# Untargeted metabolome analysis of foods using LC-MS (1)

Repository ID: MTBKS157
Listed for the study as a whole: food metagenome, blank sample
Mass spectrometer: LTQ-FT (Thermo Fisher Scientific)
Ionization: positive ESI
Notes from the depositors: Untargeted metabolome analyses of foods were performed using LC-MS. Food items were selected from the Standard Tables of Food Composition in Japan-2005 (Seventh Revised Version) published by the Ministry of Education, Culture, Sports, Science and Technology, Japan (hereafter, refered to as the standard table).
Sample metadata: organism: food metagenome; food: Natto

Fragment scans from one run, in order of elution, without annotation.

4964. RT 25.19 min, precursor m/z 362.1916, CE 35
(215.063 162)
(230.015 80)
(243.140 493)
(297.165 81)
(298.187 43)
(325.084 109)
(326.186 91)
(343.179 269)
(344.199 1000)
(353.168 42)

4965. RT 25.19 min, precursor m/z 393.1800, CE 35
(278.049 1000)
(375.347 42)
(376.224 124)

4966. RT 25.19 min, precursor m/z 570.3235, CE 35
(226.063 59)
(358.197 1000)

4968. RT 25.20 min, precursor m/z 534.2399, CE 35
(245.020 95)
(298.285 82)
(315.306 85)
(328.170 45)
(346.199 227)
(364.131 294)
(369.142 84)
(387.162 123)
(397.124 139)
(415.163 707)
(444.304 92)
(498.324 68)
(515.412 137)
(516.283 1000)

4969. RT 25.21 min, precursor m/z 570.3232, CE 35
(226.100 52)
(341.293 43)
(358.166 1000)

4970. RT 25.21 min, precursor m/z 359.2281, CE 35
(129.044 513)
(129.896 242)
(131.048 103)
(147.033 1000)
(148.060 333)
(171.101 191)
(183.081 157)
(199.005 993)
(199.991 453)
(210.945 138)
(213.202 88)
(228.246 365)
(229.145 85)
(231.063 205)
(245.824 69)
(251.001 69)
(270.031 362)
(271.102 208)
(324.162 78)
(325.243 104)
(328.053 72)
(331.085 86)
(341.225 140)
(342.195 397)
(343.193 188)
(349.865 93)
(350.902 122)
(351.733 96)

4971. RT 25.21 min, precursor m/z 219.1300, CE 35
(132.063 212)
(173.043 1000)
(201.021 887)

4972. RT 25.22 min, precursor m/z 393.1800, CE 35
(278.043 1000)
(321.226 63)
(324.879 48)
(330.669 43)
(335.077 61)
(350.143 58)
(357.285 66)
(374.400 231)
(375.289 165)
(376.256 128)
(383.788 148)
(384.446 108)
(386.940 47)

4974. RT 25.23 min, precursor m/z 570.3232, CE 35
(226.133 53)
(358.183 1000)

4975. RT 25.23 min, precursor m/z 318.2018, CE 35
(185.023 77)
(187.006 152)
(213.018 1000)
(228.937 80)
(300.210 583)
(309.093 184)

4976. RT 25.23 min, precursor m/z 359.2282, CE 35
(129.061 763)
(130.169 194)
(146.978 1000)
(148.111 100)
(161.011 90)
(170.920 81)
(171.899 61)
(183.032 145)
(185.110 91)
(198.908 759)
(199.929 301)
(212.200 165)
(212.926 65)
(228.068 428)
(229.110 186)
(231.224 303)
(232.089 112)
(270.180 341)
(271.129 233)
(293.218 62)
(326.106 98)
(338.113 102)
(341.700 344)
(343.740 61)
(350.819 723)
(351.745 170)
(352.916 62)
(354.119 92)

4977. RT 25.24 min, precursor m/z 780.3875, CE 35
(419.363 43)
(437.262 1000)
(536.291 57)
(554.425 58)
(675.351 104)
(744.354 113)
(762.382 325)

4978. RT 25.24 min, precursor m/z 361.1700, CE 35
(129.996 78)
(147.060 247)
(148.046 108)
(161.094 56)
(162.036 52)
(171.108 43)
(172.082 42)
(189.066 42)
(199.050 199)
(200.079 294)
(212.050 264)
(213.069 59)
(228.064 53)
(229.288 94)
(230.111 198)
(246.943 45)
(264.107 50)
(269.919 67)
(271.109 221)
(297.215 464)
(315.123 103)
(325.065 571)
(343.063 1000)
(344.187 198)

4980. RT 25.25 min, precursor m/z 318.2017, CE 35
(103.085 67)
(147.170 70)
(173.816 160)
(185.068 65)
(186.955 367)
(205.112 43)
(206.082 44)
(209.116 69)
(212.991 420)
(229.056 161)
(243.159 116)
(244.241 93)
(261.100 89)
(263.046 51)
(272.175 48)
(272.994 62)
(276.842 173)
(283.135 121)
(286.800 90)
(295.716 64)
(300.058 699)
(309.122 1000)
(309.979 81)

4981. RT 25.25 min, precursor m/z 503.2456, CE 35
(285.134 115)
(328.169 187)
(333.187 151)
(339.157 53)
(354.123 103)
(356.096 1000)
(467.261 87)
(468.336 105)
(484.187 55)
(485.257 511)
(486.217 166)
(493.815 72)

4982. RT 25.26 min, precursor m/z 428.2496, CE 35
(187.152 1000)
(225.096 161)
(242.122 695)
(296.276 52)
(313.213 61)
(410.240 141)
(411.253 65)
(418.706 154)

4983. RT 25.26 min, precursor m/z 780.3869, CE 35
(419.382 46)
(437.291 1000)
(536.403 41)
(554.369 75)
(675.393 90)
(744.414 77)
(762.336 341)

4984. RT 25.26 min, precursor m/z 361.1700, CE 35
(147.052 104)
(148.059 53)
(171.056 42)
(189.070 43)
(199.016 84)
(199.980 124)
(211.952 165)
(230.142 146)
(271.085 103)
(297.222 347)
(315.064 92)
(325.055 464)
(343.067 1000)
(344.116 233)
(351.809 116)

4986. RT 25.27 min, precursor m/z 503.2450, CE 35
(285.085 112)
(328.171 144)
(333.150 174)
(339.282 63)
(354.221 56)
(356.117 1000)
(467.241 53)
(468.261 104)
(484.567 78)
(485.316 368)
(486.297 179)
(494.021 62)

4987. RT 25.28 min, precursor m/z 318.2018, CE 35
(186.196 82)
(187.066 281)
(189.100 60)
(190.048 111)
(203.131 66)
(213.080 526)
(229.071 337)
(235.258 66)
(243.962 68)
(247.136 227)
(269.721 75)
(274.240 63)
(277.115 385)
(281.830 47)
(284.969 136)
(293.804 64)
(297.055 62)
(300.079 1000)
(301.092 258)
(308.943 408)
(312.055 229)

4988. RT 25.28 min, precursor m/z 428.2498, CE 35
(187.119 1000)
(225.101 65)
(242.122 635)
(296.206 63)
(313.154 40)
(409.386 51)
(410.327 156)
(411.308 65)
(419.965 41)

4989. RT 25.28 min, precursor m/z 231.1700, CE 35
(85.974 1000)
(117.968 62)
(185.013 359)
(213.144 368)

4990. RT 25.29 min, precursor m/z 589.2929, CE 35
(361.361 53)
(386.340 113)
(441.270 81)
(458.269 1000)
(476.293 97)
(571.413 160)
(572.430 97)

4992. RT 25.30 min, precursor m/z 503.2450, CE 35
(285.131 132)
(328.099 130)
(333.155 178)
(339.240 49)
(354.141 42)
(356.126 1000)
(468.126 80)
(484.583 66)
(485.300 378)
(486.239 203)
(494.031 50)

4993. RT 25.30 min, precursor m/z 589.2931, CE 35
(361.295 60)
(386.300 84)
(441.283 63)
(458.251 1000)
(476.294 90)
(571.398 129)
(572.415 78)

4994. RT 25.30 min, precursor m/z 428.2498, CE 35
(187.093 1000)
(225.056 100)
(242.093 668)
(313.068 48)
(409.139 59)
(410.273 214)
(411.308 51)
(418.807 161)

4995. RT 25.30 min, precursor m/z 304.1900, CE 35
(155.034 57)
(156.166 69)
(187.072 47)
(191.058 46)
(215.003 1000)
(286.148 274)
(294.912 52)

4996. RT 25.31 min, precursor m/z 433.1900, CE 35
(214.088 70)
(228.209 45)
(229.098 48)
(243.135 89)
(247.165 205)
(248.185 45)
(284.027 115)
(285.136 122)
(286.128 58)
(300.198 41)
(302.110 176)
(303.319 114)
(312.259 536)
(313.146 41)
(327.221 308)
(328.296 83)
(369.173 345)
(396.477 56)
(397.110 507)
(414.503 395)
(415.251 1000)
(424.087 132)

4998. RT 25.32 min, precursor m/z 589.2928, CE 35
(361.380 62)
(386.270 64)
(441.370 69)
(458.250 1000)
(476.265 64)
(571.352 116)
(572.435 59)

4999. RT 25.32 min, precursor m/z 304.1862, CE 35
(154.979 76)
(156.164 61)
(187.101 45)
(215.044 1000)
(286.213 287)
(287.199 44)

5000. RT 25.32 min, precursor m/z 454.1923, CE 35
(255.057 86)
(272.972 103)
(418.316 87)
(436.176 1000)
(444.704 55)

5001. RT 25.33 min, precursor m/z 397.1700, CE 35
(238.992 134)
(379.165 1000)
(388.058 98)

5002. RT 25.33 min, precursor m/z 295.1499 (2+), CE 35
(263.119 122)
(272.168 1000)
(277.156 120)
(286.099 894)
(304.186 54)
(343.340 65)
(457.330 85)
(458.290 498)

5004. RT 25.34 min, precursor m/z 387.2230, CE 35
(217.050 1000)
(242.160 44)
(270.102 44)
(274.101 53)
(288.255 56)
(353.078 62)
(369.169 242)
(370.242 118)
(374.988 55)
(378.141 205)
(378.850 54)
(380.730 126)

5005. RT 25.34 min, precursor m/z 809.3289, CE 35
(373.178 191)
(380.224 56)
(430.289 71)
(527.245 43)
(544.498 77)
(545.377 394)
(626.253 71)
(627.189 61)
(643.672 62)
(644.353 276)
(645.346 55)
(646.417 63)
(661.442 44)
(662.371 165)
(773.441 135)
(774.420 75)
(790.471 145)
(791.389 1000)
(792.409 117)

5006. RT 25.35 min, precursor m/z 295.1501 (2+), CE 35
(247.081 42)
(263.088 105)
(272.158 1000)
(277.149 115)
(286.047 908)
(304.205 70)
(343.296 47)
(458.229 551)

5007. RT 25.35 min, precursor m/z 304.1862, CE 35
(154.911 139)
(156.122 75)
(187.154 55)
(215.061 1000)
(268.070 45)
(285.312 63)
(286.157 260)

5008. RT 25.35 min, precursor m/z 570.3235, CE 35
(226.068 41)
(358.179 1000)
(359.205 164)

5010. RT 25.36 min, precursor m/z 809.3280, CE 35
(373.200 229)
(380.128 75)
(398.225 52)
(430.355 70)
(510.227 43)
(527.217 46)
(544.271 41)
(545.279 553)
(599.382 45)
(626.285 54)
(627.304 40)
(644.346 333)
(646.427 89)
(662.414 177)
(773.345 221)
(774.365 139)
(790.794 302)
(791.406 1000)
(792.436 107)

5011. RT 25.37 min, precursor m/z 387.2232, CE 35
(187.100 42)
(217.160 1000)
(270.169 63)
(323.160 53)
(351.749 48)
(352.713 72)
(369.302 322)
(370.379 140)
(377.732 195)
(380.927 85)

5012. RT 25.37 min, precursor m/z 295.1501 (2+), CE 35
(263.153 88)
(272.164 1000)
(277.150 90)
(286.089 803)
(304.145 57)
(343.240 71)
(457.382 45)
(458.286 492)

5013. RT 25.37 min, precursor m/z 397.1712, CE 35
(239.157 140)
(379.155 1000)

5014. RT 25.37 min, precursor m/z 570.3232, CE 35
(226.076 45)
(358.184 1000)
(359.237 119)

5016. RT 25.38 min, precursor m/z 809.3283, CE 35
(373.203 248)
(380.107 74)
(430.225 83)
(527.244 45)
(545.180 541)
(626.340 54)
(627.302 52)
(644.335 336)
(645.323 60)
(646.437 78)
(661.792 44)
(662.450 106)
(755.330 42)
(756.408 51)
(773.417 144)
(774.361 78)
(790.674 115)
(791.400 1000)
(792.348 74)

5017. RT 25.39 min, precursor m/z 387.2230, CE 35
(199.055 48)
(211.120 51)
(217.102 1000)
(270.098 51)
(274.222 95)
(282.087 47)
(288.224 90)
(366.100 48)
(369.178 315)
(370.330 184)
(374.975 131)
(380.716 104)

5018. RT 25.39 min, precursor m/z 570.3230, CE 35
(358.209 1000)
(359.193 150)

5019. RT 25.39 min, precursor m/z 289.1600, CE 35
(206.149 99)
(215.175 268)
(240.884 42)
(243.048 1000)
(244.087 102)
(245.136 43)
(271.191 60)
(277.745 48)
(280.004 61)
(283.323 260)

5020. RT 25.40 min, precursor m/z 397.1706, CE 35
(239.061 153)
(338.257 51)
(379.153 1000)
(388.394 57)

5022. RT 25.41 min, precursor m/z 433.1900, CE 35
(214.036 55)
(215.142 84)
(243.015 255)
(247.057 281)
(248.107 52)
(267.140 155)
(284.128 118)
(285.114 46)
(286.231 45)
(302.175 186)
(303.339 218)
(312.277 1000)
(313.180 54)
(327.148 225)
(328.245 65)
(369.001 345)
(387.120 47)
(397.154 420)
(411.361 64)
(414.328 348)
(415.227 998)
(424.432 183)

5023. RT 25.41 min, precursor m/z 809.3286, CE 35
(373.200 276)
(374.300 58)
(380.132 72)
(381.178 50)
(398.194 47)
(430.365 51)
(510.269 44)
(527.207 70)
(545.253 646)
(546.283 184)
(627.296 69)
(644.355 362)
(645.379 161)
(646.383 75)
(662.304 182)
(663.326 72)
(756.290 45)
(773.391 153)
(774.368 138)
(775.434 51)
(791.364 1000)
(792.374 672)

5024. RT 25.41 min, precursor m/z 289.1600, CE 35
(206.164 54)
(215.129 308)
(243.052 1000)
(244.144 101)
(271.156 42)
(280.285 86)
(283.212 202)
